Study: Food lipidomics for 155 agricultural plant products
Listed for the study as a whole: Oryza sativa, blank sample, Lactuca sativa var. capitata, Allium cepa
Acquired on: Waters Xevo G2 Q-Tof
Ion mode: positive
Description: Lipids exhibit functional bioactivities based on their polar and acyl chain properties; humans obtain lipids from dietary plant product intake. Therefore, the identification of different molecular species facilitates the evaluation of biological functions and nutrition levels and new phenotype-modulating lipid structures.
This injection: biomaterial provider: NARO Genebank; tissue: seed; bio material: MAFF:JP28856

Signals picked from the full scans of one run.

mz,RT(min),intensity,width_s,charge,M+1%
391.280,0.73,8.8e2,3,-,-
318.190,0.73,6.9e2,3,-,-
215.129,0.73,6.1e2,7,-,-
302.203,0.74,9.3e2,2,-,-
185.083,0.74,8.9e2,3,-,-
171.150,0.74,8.3e2,2,-,-
251.129,0.74,6.7e2,2,-,-
257.142,0.74,5.6e2,3,-,-
391.288,0.74,1.0e3,4,-,-
237.145,0.74,7.8e2,3,-,-
167.108,0.75,1.1e3,15,-,-
195.133,0.75,9.0e2,4,-,-
244.151,0.75,8.4e2,3,-,-
362.224,0.75,7.9e2,2,-,-
231.159,0.75,7.5e2,4,-,-
269.175,0.75,7.4e2,3,-,-
127.077,0.75,6.1e2,10,-,-
256.160,0.75,6.0e2,1,-,-
197.149,0.75,5.6e2,4,-,-
241.106,0.75,7.5e2,2,-,-
269.244,0.75,7.1e2,9,-,-
115.079,0.75,5.6e2,7,-,-
269.248,0.76,1.2e3,14,-,-
288.287,0.76,1.1e3,3,-,-
267.152,0.76,6.9e2,3,-,-
239.154,0.76,6.5e2,3,-,-
169.127,0.76,7.2e2,1,-,-
187.103,0.77,7.0e2,1,-,-
151.111,0.77,6.5e2,4,-,-
197.159,0.77,5.8e2,4,-,-
260.150,0.77,1.1e3,7,-,-
199.169,0.77,9.4e2,2,-,-
271.225,0.77,5.8e2,2,-,-
182.192,0.77,5.7e2,3,-,-
288.179,0.78,1.2e3,2,-,-
213.116,0.78,9.7e2,5,-,-
211.098,0.78,9.1e2,5,-,-
271.188,0.78,7.8e2,4,-,-
211.134,0.78,2.2e3,15,-,-
213.112,0.78,1.4e3,18,-,-
